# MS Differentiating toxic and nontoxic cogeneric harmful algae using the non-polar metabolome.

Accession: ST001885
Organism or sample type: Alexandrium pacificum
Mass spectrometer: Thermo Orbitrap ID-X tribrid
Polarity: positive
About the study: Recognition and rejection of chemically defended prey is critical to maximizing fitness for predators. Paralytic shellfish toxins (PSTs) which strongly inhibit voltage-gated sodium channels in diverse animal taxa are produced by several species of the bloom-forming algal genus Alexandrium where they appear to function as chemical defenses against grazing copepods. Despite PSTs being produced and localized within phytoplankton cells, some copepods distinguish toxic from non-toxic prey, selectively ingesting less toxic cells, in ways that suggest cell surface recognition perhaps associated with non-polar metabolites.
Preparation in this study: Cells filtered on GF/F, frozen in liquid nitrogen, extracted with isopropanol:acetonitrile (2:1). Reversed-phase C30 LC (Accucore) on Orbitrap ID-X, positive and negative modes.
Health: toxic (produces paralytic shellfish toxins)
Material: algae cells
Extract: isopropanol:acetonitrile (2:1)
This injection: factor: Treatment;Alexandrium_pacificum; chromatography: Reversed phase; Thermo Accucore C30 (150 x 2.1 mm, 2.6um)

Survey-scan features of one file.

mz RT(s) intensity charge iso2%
655.204 123 6.7e5 - -
602.426 123 5.9e5 - -
1306.776 123 5.5e5 1 -
526.431 124 1.1e6 1 -
482.405 124 1.2e6 1 68
718.468 124 1.2e6 - -
543.275 124 9.6e5 1 -
644.494 124 9.1e5 1 -
588.411 124 8.5e5 1 -
615.404 124 6.8e5 - -
516.389 125 2.2e6 1 -
600.468 125 1.4e6 1 -
391.263 125 1.1e6 1 -
438.379 125 1.0e6 1 -
512.431 125 9.6e5 - -
309.242 125 9.3e5 1 -
454.389 125 5.6e5 1 -
530.405 125 6.2e5 - -
385.342 125 6.1e5 - -
394.353 125 5.4e5 - -
438.288 125 5.3e5 - -
472.363 126 1.6e6 1 -
556.442 126 1.5e6 1 -
415.212 126 1.3e6 1 -
587.321 126 1.1e6 1 90
410.257 126 8.7e5 1 -
379.321 126 6.1e5 1 -
746.520 126 4.0e6 1 10
512.416 126 1.8e6 1 -
641.188 126 1.4e6 1 -
701.246 126 1.4e6 1 -
473.345 126 8.8e5 - -
532.384 126 6.5e5 1 -
463.339 126 5.2e5 - -
735.498 127 4.0e6 1 12
635.466 127 2.5e6 1 -
468.389 127 2.0e6 1 -
653.477 127 1.6e6 - -
734.501 127 1.3e6 - -
630.511 127 1.2e6 1 -
626.426 127 1.2e6 1 -
414.358 127 1.0e6 - -
648.522 127 8.8e5 - -
391.282 127 7.3e5 - -
729.546 127 6.1e5 - -
369.300 127 5.5e5 - -
424.363 127 1.9e6 1 -
730.543 127 1.7e6 1 -
429.319 127 8.3e5 - -
426.394 128 8.3e5 1 -
482.457 128 7.3e5 1 -
542.442 128 5.9e5 - -
376.319 128 5.8e5 - -
701.282 128 5.7e5 1 -
385.292 128 5.6e5 - -
818.584 128 5.5e5 - -
835.529 129 4.2e6 1 16
381.336 129 2.2e6 1 -
730.531 129 1.8e6 1 -
618.379 129 1.5e6 1 -
380.337 129 1.3e6 - -
468.441 129 1.0e6 1 -
834.533 129 1.0e6 - -
548.301 129 1.0e6 - -
531.274 129 1.0e6 1 -
363.310 129 9.8e5 - -
774.557 129 9.2e5 1 -
748.553 129 8.0e5 - -
774.515 129 7.9e5 1 -
632.394 129 6.8e5 1 -
576.332 129 5.7e5 - -
686.505 129 2.9e6 1 -
848.584 129 2.6e6 1 -
830.574 129 2.6e6 1 19
853.540 129 1.7e6 1 18
446.307 129 1.1e6 - -
870.572 129 1.1e6 1 -
590.351 129 9.2e5 1 -
398.363 129 8.6e5 - -
829.577 129 7.7e5 - -
319.284 129 6.6e5 - -
847.588 129 6.3e5 - -
441.240 129 6.2e5 - -
336.311 129 6.2e5 - -
293.226 129 5.7e5 - -
704.452 129 5.6e5 1 -
409.331 129 5.5e5 - -
744.505 130 3.5e6 1 11
1278.745 130 2.8e6 1 51
311.237 130 1.7e6 1 -
1055.622 130 1.2e6 1 28
353.305 130 1.2e6 1 -
535.321 130 9.2e5 1 -
411.347 130 8.4e5 1 -
1283.700 130 7.5e5 1 -
755.520 130 6.9e5 1 -
433.329 130 5.7e5 - -
173.448 130 5.4e5 - -
854.493 130 4.0e6 1 10
642.479 130 3.9e6 1 6
732.483 130 3.8e6 1 15
571.342 130 7.9e5 1 -
630.379 130 7.5e5 - -
312.363 130 5.3e5 - -
637.305 131 2.2e6 1 -
352.321 131 1.1e6 1 -
570.473 131 7.9e5 1 -
659.287 131 6.3e5 - -
405.298 131 6.1e5 - -
374.303 131 6.0e5 - -
515.319 131 5.6e5 - -
612.483 131 5.5e5 - -
603.408 131 5.5e5 - -
353.389 131 1.7e6 - -
980.558 131 1.5e6 - -
510.364 131 1.1e6 1 -
559.382 131 1.1e6 1 -
504.389 131 9.9e5 1 -
910.604 131 8.2e5 1 -
702.536 131 7.7e5 - -
383.316 131 7.3e5 - -
369.348 131 7.1e5 - -
556.457 131 6.8e5 - -
496.436 131 5.7e5 - -
568.494 131 5.7e5 - -
626.499 131 5.2e5 - -
642.458 131 5.1e5 - -
758.472 132 9.2e5 1 -
915.559 132 6.6e5 1 -
510.400 132 2.3e6 1 -
609.198 132 1.8e6 1 -
356.316 132 1.5e6 - -
669.256 132 1.1e6 1 -
516.389 132 1.1e6 - -
515.355 132 9.0e5 - -
964.563 132 8.6e5 - -
658.510 132 7.2e5 1 -
962.547 132 7.0e5 1 -
844.557 132 6.5e5 1 -
623.178 132 5.4e5 - -
523.374 133 2.2e6 1 -
584.416 133 2.1e6 1 -
466.374 133 2.0e6 1 -
868.509 133 1.6e6 1 12
614.484 133 1.3e6 1 -
471.329 133 1.1e6 1 -
981.561 133 9.7e5 1 -
279.232 133 8.8e5 - -
640.204 133 7.2e5 3 -
510.452 133 6.3e5 - -
339.289 133 5.3e5 - -
528.462 133 5.1e5 1 -
484.436 134 1.9e6 1 -
570.458 134 1.5e6 1 -
428.373 134 1.1e6 - -
470.420 134 1.1e6 - -
351.253 134 1.1e6 - -
422.348 134 9.0e5 1 19
540.462 134 8.7e5 - -
412.379 134 7.1e5 - -
454.426 134 6.7e5 1 -
1451.852 134 6.7e5 1 -
425.363 134 6.5e5 - -
369.384 134 6.3e5 - -
423.347 134 5.2e5 1 -
664.419 134 2.1e6 1 -
526.431 134 1.5e6 1 40
430.389 134 1.0e6 - -
615.404 134 9.8e5 1 -
367.321 134 9.6e5 1 -
427.303 134 8.2e5 - -
592.388 134 6.0e5 1 -
774.552 135 2.4e6 1 -
772.521 135 1.7e6 1 -
639.531 135 1.6e6 1 -
439.378 135 1.4e6 1 -
456.405 135 1.4e6 1 -
461.360 135 1.1e6 1 -
526.483 135 1.0e6 1 -
756.456 135 9.9e5 1 -
491.371 135 8.1e5 - -
794.503 135 5.9e5 - -
599.410 135 5.1e5 - -
882.609 135 2.9e6 1 15
482.405 135 1.6e6 1 -
680.473 135 1.5e6 1 -
442.389 135 1.4e6 1 -
868.557 135 1.4e6 1 -
770.542 135 8.8e5 - -
803.434 135 6.7e5 1 -
821.445 135 6.4e5 - -
514.447 135 5.8e5 - -
482.420 135 5.5e5 - -
713.481 135 5.1e5 2 -
896.588 136 1.7e6 1 -
892.555 136 1.7e6 1 -
816.490 136 1.1e6 1 -
554.176 136 8.8e5 - -
665.402 136 7.7e5 1 -
524.467 136 7.6e5 1 -
